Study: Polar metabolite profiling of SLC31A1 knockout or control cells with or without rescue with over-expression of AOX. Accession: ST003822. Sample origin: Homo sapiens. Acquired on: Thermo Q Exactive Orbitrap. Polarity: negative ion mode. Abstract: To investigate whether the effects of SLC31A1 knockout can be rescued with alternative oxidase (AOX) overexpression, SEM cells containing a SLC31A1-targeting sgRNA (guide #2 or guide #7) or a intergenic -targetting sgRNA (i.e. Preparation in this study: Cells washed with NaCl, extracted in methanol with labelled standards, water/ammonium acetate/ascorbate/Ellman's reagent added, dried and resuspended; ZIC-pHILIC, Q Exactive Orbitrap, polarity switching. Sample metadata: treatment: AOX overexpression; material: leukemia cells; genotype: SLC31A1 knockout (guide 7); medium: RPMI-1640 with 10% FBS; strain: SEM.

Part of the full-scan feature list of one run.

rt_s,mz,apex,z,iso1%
425,305.052,6.1e5,-,-
425,120.070,5.8e5,-,-
425,157.124,3.2e5,-,-
425,167.005,2.3e5,-,-
425,397.042,2.2e5,-,-
425,176.028,1.3e5,-,-
425,557.021,1.2e5,-,-
425,118.030,1.1e5,-,-
425,219.015,1.1e5,-,-
425,227.068,9.1e4,-,-
425,625.065,8.2e4,-,-
426,380.987,1.4e6,1,18
426,230.011,9.2e5,1,17
426,151.061,4.9e5,-,-
426,275.980,3.8e5,-,-
426,273.977,3.6e5,-,-
426,182.995,2.9e5,-,-
426,169.015,2.8e5,-,-
426,409.044,2.6e5,-,-
426,203.020,2.0e5,-,-
426,144.030,2.0e5,-,-
426,197.977,1.6e5,-,-
426,431.065,1.6e5,-,-
426,345.064,1.4e5,-,-
426,261.980,1.0e5,-,-
426,465.101,1.0e5,-,-
426,285.025,9.5e4,-,-
426,286.061,8.9e4,-,-
426,363.057,8.8e4,-,-
426,264.071,8.4e4,-,-
426,296.476,7.9e4,-,-
426,398.044,7.8e4,-,-
428,241.021,3.4e5,-,-
428,87.009,8.1e5,-,-
428,130.023,7.5e5,1,14
428,217.036,6.7e5,-,-
428,273.073,4.6e5,-,-
428,431.095,4.3e5,-,-
428,365.037,3.9e5,-,-
428,245.030,3.9e5,-,-
428,150.002,3.6e5,-,-
428,183.030,3.5e5,-,-
428,199.025,3.2e5,-,-
428,125.025,3.0e5,-,-
428,275.004,2.9e5,-,-
428,271.046,2.8e5,-,-
428,169.062,2.8e5,-,-
428,143.035,2.5e5,-,-
428,232.051,2.4e5,-,-
428,197.031,2.2e5,-,-
428,389.091,2.0e5,-,-
428,200.057,1.9e5,-,-
428,317.052,1.9e5,-,-
428,294.055,1.9e5,-,-
428,126.020,1.6e5,-,-
428,213.041,1.5e5,-,-
428,292.012,1.4e5,-,-
428,343.067,1.4e5,1,20
428,433.080,1.4e5,-,-
428,353.036,1.4e5,-,-
428,155.035,1.3e5,-,-
428,183.041,1.2e5,-,-
428,152.036,1.1e5,-,-
428,485.078,1.1e5,-,-
428,288.061,9.1e4,-,-
428,535.111,8.1e4,-,-
428,226.018,7.5e4,-,-
429,233.048,7.2e5,-,-
429,469.084,2.0e5,-,-
429,563.107,1.1e5,-,-
429,161.009,1.0e6,-,-
429,201.041,8.8e5,-,-
429,231.051,6.0e5,-,-
429,113.024,5.6e5,-,-
429,220.035,2.8e5,-,-
429,359.063,2.1e5,-,-
429,405.069,1.9e5,1,17
429,127.040,1.6e5,-,-
429,148.033,1.3e5,-,-
429,123.015,1.2e5,-,-
429,432.098,1.1e5,-,-
429,178.044,1.1e5,-,-
429,239.020,8.9e4,-,-
429,112.012,8.7e4,-,-
429,156.030,8.2e4,-,-
431,368.011,3.7e5,-,-
431,293.052,1.4e6,-,-
431,243.051,7.9e5,-,-
431,127.004,7.8e5,-,-
431,189.022,7.2e5,-,-
431,460.078,4.4e5,-,-
431,287.058,4.2e5,-,-
431,214.036,2.3e5,-,-
431,188.025,1.6e5,-,-
431,197.995,1.3e5,-,-
431,245.078,1.2e5,-,-
431,104.990,1.1e5,-,-
431,182.046,1.1e5,-,-
431,475.070,1.1e5,-,-
431,423.080,1.1e5,-,-
431,141.067,8.3e4,-,-
431,274.076,7.6e4,-,-
432,85.030,9.1e5,-,-
432,153.020,6.4e5,-,-
432,141.020,6.1e5,-,-
432,187.025,5.3e5,-,-
432,304.037,5.1e5,-,-
432,221.031,2.8e5,-,-
432,242.029,2.7e5,-,-
432,107.024,2.7e5,-,-
432,72.993,2.4e5,-,-
432,202.044,1.2e5,-,-
432,382.983,1.2e5,-,-
432,201.982,1.1e5,-,-
432,112.999,9.2e4,-,-
432,273.977,8.7e4,-,-
432,158.046,7.8e4,-,-
433,453.089,6.7e5,1,24
433,345.084,3.9e5,1,19
434,113.024,5.8e5,-,-
434,71.014,4.3e5,-,-
434,487.095,3.8e5,-,-
434,193.036,3.0e5,-,-
434,306.036,2.2e5,-,-
434,187.098,2.2e5,-,-
434,139.005,1.4e5,-,-
434,260.054,1.4e5,-,-
434,225.041,1.3e5,-,-
434,228.997,1.2e5,-,-
434,241.036,1.0e5,-,-
434,185.987,1.0e5,-,-
435,115.076,1.6e5,-,-
435,170.046,1.5e5,-,-
435,199.171,1.4e5,-,-
435,154.995,1.0e5,-,-
435,488.097,8.5e4,-,-
435,352.016,8.5e4,-,-
435,116.007,8.2e4,-,-
435,164.057,7.7e4,-,-
435,246.006,7.4e4,-,-
437,180.067,1.2e6,1,10
437,351.012,4.7e5,-,-
437,301.069,2.9e5,-,-
437,105.016,2.1e5,-,-
437,248.078,2.1e5,-,-
437,183.988,1.8e5,-,-
437,251.041,1.5e5,-,-
437,199.991,1.4e5,-,-
437,198.986,1.3e5,-,-
437,197.996,1.3e5,-,-
437,532.120,1.3e5,-,-
437,148.034,1.3e5,-,-
437,131.017,1.2e5,-,-
437,242.177,1.1e5,-,-
437,151.994,8.2e4,-,-
438,297.047,2.4e5,-,-
438,375.075,1.3e6,-,-
438,149.046,6.9e5,-,-
438,164.989,5.1e5,-,-
438,215.020,4.4e5,-,-
438,170.994,4.0e5,-,-
438,320.044,2.6e5,-,-
438,406.044,2.3e5,-,-
438,401.057,1.9e5,-,-
438,449.057,1.6e5,1,10
438,393.068,1.6e5,-,-
438,330.047,1.5e5,-,-
438,161.036,1.3e5,-,-
438,146.025,1.3e5,-,-
438,125.007,1.2e5,-,-
438,398.059,1.1e5,-,-
438,279.036,1.0e5,-,-
438,244.055,1.0e5,-,-
438,207.034,9.8e4,-,-
438,515.089,9.6e4,-,-
438,195.030,8.6e4,-,-
440,206.031,1.5e6,-,-
440,218.036,9.3e5,-,-
440,425.058,2.4e5,-,-
440,530.121,2.0e5,-,-
440,171.139,1.8e5,-,-
440,139.051,1.6e5,-,-
440,131.018,1.6e5,-,-
440,237.125,1.4e5,-,-
440,263.058,1.0e5,-,-
440,182.094,9.6e4,-,-
440,156.996,9.1e4,-,-
440,495.100,7.6e4,-,-
441,257.031,1.5e6,-,-
441,476.086,3.6e5,1,24
441,458.903,1.5e5,-,-
441,531.117,6.1e5,-,-
441,374.079,3.9e5,-,-
441,376.078,1.8e5,-,-
441,390.049,1.5e5,-,-
441,784.156,1.3e5,-,-
441,593.119,1.1e5,-,-
441,471.100,1.1e5,-,-
441,253.002,1.1e5,-,-
441,503.086,1.0e5,-,-
441,407.064,9.9e4,-,-
441,167.035,8.9e4,-,-
441,103.040,8.8e4,-,-
441,168.013,7.7e4,-,-
441,460.901,7.5e4,-,-
443,216.015,1.5e5,-,-
443,135.945,1.2e5,-,-
443,139.006,1.1e5,-,-
443,157.014,1.1e5,-,-
443,225.004,1.0e5,-,-
443,181.015,9.7e4,-,-
443,154.996,9.1e4,-,-
444,258.034,1.7e5,-,-
444,162.041,7.8e5,-,-
444,475.091,1.2e5,-,-
444,101.061,9.6e4,-,-
444,171.067,9.3e4,-,-
446,259.046,7.2e5,-,-
446,102.020,3.6e5,-,-
446,479.085,2.9e5,-,-
446,166.055,2.0e5,-,-
446,323.044,1.7e5,-,-
446,154.004,1.5e5,-,-
446,474.087,1.2e5,-,-
446,197.996,1.2e5,-,-
446,275.002,9.7e4,-,-
446,112.012,8.8e4,-,-
446,84.009,8.3e4,-,-
447,325.067,8.9e4,-,-
447,93.035,1.5e5,-,-
447,151.996,1.3e5,-,-
447,197.979,1.0e5,-,-
447,203.056,9.9e4,-,-
449,324.066,4.0e5,-,-
449,183.000,3.3e5,-,-
449,229.036,2.9e5,-,-
449,325.998,2.1e5,-,-
449,304.049,1.5e5,-,-
449,153.991,1.3e5,-,-
449,251.998,9.4e4,-,-
449,170.010,9.3e4,-,-
450,364.053,1.7e5,-,-
450,91.022,3.0e5,-,-
450,575.108,1.8e5,-,-
450,127.999,1.7e5,-,-
450,270.946,1.3e5,-,-
450,197.977,1.2e5,-,-
450,460.092,9.9e4,-,-
450,468.101,9.7e4,-,-
450,273.977,9.2e4,-,-
452,403.062,3.1e5,-,-
452,331.049,2.0e5,-,-
452,95.980,1.9e5,-,-
452,262.057,1.6e5,-,-
452,160.025,1.3e5,-,-
452,118.015,1.3e5,-,-
452,272.944,1.3e5,-,-
452,505.065,1.1e5,1,15
452,168.013,1.0e5,-,-
452,176.020,9.5e4,-,-
452,185.987,9.1e4,-,-
452,404.044,9.0e4,-,-
452,169.008,8.9e4,-,-
452,523.075,8.9e4,-,-
452,433.064,8.4e4,-,-
452,293.069,7.5e4,-,-
453,419.065,1.2e5,-,-
453,71.014,3.4e5,-,-
453,366.997,1.9e5,-,-
453,571.077,1.7e5,1,18
453,227.202,1.2e5,-,-
453,381.032,1.1e5,-,-
453,319.079,8.9e4,-,-
453,387.058,7.7e4,-,-
455,433.081,1.2e6,-,-
455,106.996,3.8e5,-,-
455,382.064,3.4e5,-,-
455,332.071,1.1e5,-,-
455,437.074,1.1e5,-,-
456,432.084,3.4e5,-,-
456,405.086,9.4e4,-,-
456,96.977,1.3e5,-,-
456,114.020,9.4e4,-,-
456,336.076,8.3e4,-,-
457,361.058,1.3e5,-,-
458,131.018,5.2e5,-,-
458,165.020,3.4e5,-,-
458,110.025,2.5e5,-,-
458,381.079,2.1e5,-,-
458,219.176,1.7e5,-,-
458,234.062,1.7e5,-,-
458,96.009,1.4e5,-,-
458,132.019,1.1e5,-,-
458,164.057,9.5e4,-,-
458,190.045,9.5e4,-,-
458,123.902,8.0e4,-,-
459,419.085,2.7e5,-,-
459,495.080,1.8e5,-,-
459,351.075,1.2e5,-,-
459,303.975,9.5e4,-,-
459,80.965,9.9e5,-,-
459,229.987,4.9e5,-,-
459,272.089,3.6e5,-,-
459,113.024,3.3e5,-,-
459,189.052,3.1e5,-,-
459,76.970,2.9e5,-,-
459,192.040,1.7e5,-,-
459,301.057,1.6e5,-,-
459,402.992,1.1e5,-,-
459,388.089,1.0e5,-,-
459,246.062,1.0e5,-,-
459,273.977,9.6e4,-,-
459,465.070,9.1e4,-,-
459,379.069,8.6e4,-,-
459,207.030,8.6e4,-,-
461,381.049,1.0e6,-,-
461,259.985,8.9e5,-,-
461,138.986,8.8e5,-,-
461,362.055,6.0e5,-,-
461,362.042,5.7e5,-,-
461,191.056,5.0e5,-,-
461,276.041,4.9e5,-,-
461,363.075,4.9e5,1,20
461,477.070,4.6e5,1,18
461,71.014,4.0e5,-,-
461,378.050,3.6e5,-,-
461,153.067,3.4e5,-,-
461,86.025,3.1e5,-,-
461,263.041,3.0e5,-,-
461,223.046,2.9e5,-,-
461,218.031,2.6e5,-,-
461,353.009,2.6e5,-,-
461,275.013,2.5e5,-,-
461,380.052,2.5e5,-,-
461,434.084,2.4e5,-,-
461,88.988,2.4e5,-,-
461,255.063,2.3e5,-,-
461,380.066,2.3e5,-,-
461,173.046,2.1e5,-,-
461,395.065,2.0e5,1,8
461,283.068,2.0e5,-,-
461,375.057,1.8e5,-,-
461,278.041,1.7e5,-,-
461,362.079,1.6e5,-,-
461,445.100,1.5e5,-,-
461,145.051,1.3e5,-,-
461,458.041,1.3e5,-,-
461,258.023,1.2e5,-,-
461,156.001,1.2e5,-,-
461,110.991,1.2e5,-,-
461,181.062,1.1e5,-,-
461,245.078,1.1e5,-,-
461,408.060,1.0e5,-,-
461,328.051,1.0e5,-,-
461,397.009,9.3e4,-,-
461,367.990,9.0e4,-,-
461,475.055,8.0e4,-,-
461,283.046,7.9e4,-,-
461,135.986,7.8e4,-,-
461,309.083,7.5e4,-,-
461,171.067,7.5e4,-,-
461,295.886,7.4e4,-,-
462,287.053,4.3e5,1,17
462,376.051,3.4e5,-,-
462,295.068,2.4e5,-,-
462,98.025,2.4e5,-,-
462,121.041,1.7e5,-,-
462,132.038,1.3e5,-,-
462,333.084,1.3e5,-,-
462,390.077,1.3e5,-,-
462,392.093,1.3e5,-,-
462,382.053,1.1e5,-,-
462,152.036,9.3e4,-,-
462,315.035,9.1e4,-,-
462,489.089,8.2e4,-,-
462,253.094,7.6e4,-,-
464,327.048,7.4e5,-,-
464,391.089,6.5e5,-,-
464,249.062,5.2e5,1,4
464,373.079,3.3e5,-,-
464,111.020,2.2e5,-,-
464,204.052,2.0e5,-,-
464,377.054,1.6e5,-,-
464,130.051,1.5e5,-,-
464,372.079,1.5e5,-,-
464,351.039,1.2e5,-,-
464,193.024,9.0e4,-,-
465,349.015,2.7e5,-,-
465,389.074,6.6e5,-,-
465,229.987,5.3e5,-,-
465,122.991,3.4e5,-,-
465,133.014,3.3e5,-,-
465,350.976,3.2e5,-,-
465,353.037,2.0e5,-,-
465,160.992,1.9e5,-,-
465,84.009,1.3e5,-,-
465,352.057,1.1e5,-,-
465,558.999,1.1e5,-,-
465,345.028,1.0e5,-,-
465,421.080,9.4e4,-,-
